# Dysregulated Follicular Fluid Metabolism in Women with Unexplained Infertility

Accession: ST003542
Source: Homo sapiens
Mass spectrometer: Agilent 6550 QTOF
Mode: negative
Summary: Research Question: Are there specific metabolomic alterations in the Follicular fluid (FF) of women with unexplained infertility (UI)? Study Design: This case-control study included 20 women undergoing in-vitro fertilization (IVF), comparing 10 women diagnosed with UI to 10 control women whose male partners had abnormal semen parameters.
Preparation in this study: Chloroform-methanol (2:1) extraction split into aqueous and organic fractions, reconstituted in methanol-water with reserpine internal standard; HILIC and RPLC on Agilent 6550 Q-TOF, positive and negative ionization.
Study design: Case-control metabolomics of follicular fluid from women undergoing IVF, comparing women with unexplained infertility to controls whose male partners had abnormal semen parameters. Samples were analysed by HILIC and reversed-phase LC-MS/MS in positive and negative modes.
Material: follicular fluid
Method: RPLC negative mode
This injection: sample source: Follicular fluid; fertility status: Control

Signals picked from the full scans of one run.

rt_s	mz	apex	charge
1076	235.9240	5.1e2	-
1076	169.8292	3.7e2	-
1076	181.8338	3.5e2	-
1076	338.8872	3.1e2	-
1077	154.9679	9.2e2	-
1077	186.8653	8.4e2	-
1077	246.9614	3.7e2	-
1079	172.9521	1.2e3	-
1079	232.9243	9.5e2	-
1079	278.8792	3.6e2	-
1080	125.8687	8.6e2	-
1080	256.8147	6.6e2	-
1080	208.9776	2.9e2	-
1082	236.8508	4.5e2	-
1082	258.9153	3.3e2	-
1082	114.9498	2.9e2	-
1083	202.8231	5.3e2	-
1083	218.9835	4.4e2	-
1083	214.8504	4.3e2	-
1083	182.9829	3.9e2	-
1083	206.8567	3.6e2	-
1084	158.9160	9.4e2	-
1084	253.8190	4.5e2	-
1084	252.9883	4.1e2	-
1085	128.9929	5.4e2	-
1086	160.9115	1.4e3	-
1086	222.8382	7.9e2	-
1086	172.8752	7.4e2	-
1086	258.8123	6.8e2	-
1086	140.9542	5.2e2	-
1086	279.8500	4.6e2	-
1086	194.9829	4.0e2	-
1087	268.7928	6.9e2	-
1087	126.8990	4.2e2	-
1088	235.9263	5.6e2	-
1088	210.8365	5.5e2	-
1088	148.9456	4.5e2	-
1088	196.9785	4.2e2	-
1089	114.9300	4.0e2	-
1089	214.8473	3.0e2	-
1090	220.8407	1.2e3	-
1090	266.7942	6.0e2	-
1090	267.8396	3.6e2	-
1090	298.8992	3.6e2	-
1091	279.2237	4.8e2	-
1091	206.8576	4.5e2	-
1093	176.9101	1.2e3	-
1093	112.9793	8.2e2	-
1093	312.8791	7.2e2	-
1093	167.8314	3.9e2	-
1093	284.2609	2.9e2	-
1094	170.8782	1.6e3	-
1094	110.9041	8.7e2	-
1094	146.9841	5.0e2	-
1094	248.9191	4.9e2	-
1094	261.8076	4.7e2	-
1094	174.9934	2.6e2	-
1095	262.7769	9.9e2	-
1095	204.9517	7.2e2	-
1095	212.8901	7.0e2	-
1095	121.0256	4.6e2	-
1095	215.8623	3.4e2	-
1096	256.8179	5.2e2	-
1097	154.9868	5.7e2	-
1097	181.8928	4.4e2	-
1098	228.9565	7.1e2	-
1098	312.9047	4.1e2	-
1099	129.8878	6.0e2	-
1099	250.8913	5.1e2	-
1099	230.8446	4.9e2	-
1099	186.9935	3.9e2	-
1102	170.8267	5.9e2	-
1102	178.9529	5.2e2	-
1102	192.8779	4.5e2	-
1102	256.9475	4.4e2	-
1102	286.8692	3.9e2	-
1102	124.8868	3.6e2	-
1103	224.9927	3.9e2	-
1105	228.8389	7.6e2	-
1105	218.9813	5.2e2	-
1105	136.9099	3.5e2	-
1105	298.8975	3.2e2	-
1106	159.8417	7.9e2	-
1106	230.9822	6.6e2	-
1106	306.9308	6.1e2	-
1106	229.8677	4.9e2	-
1107	208.8965	1.0e3	-
1107	217.8440	8.7e2	-
1107	159.8491	5.9e2	-
1107	317.8232	4.9e2	-
1107	322.7314	2.9e2	-
1108	200.9139	1.0e3	-
1108	230.8354	6.5e2	-
1108	312.8712	5.8e2	-
1108	266.7715	5.5e2	-
1109	258.9161	5.9e2	-
1109	265.8399	5.1e2	-
1109	206.8581	4.7e2	-
1109	214.8505	4.1e2	-
1109	126.9980	2.7e2	-
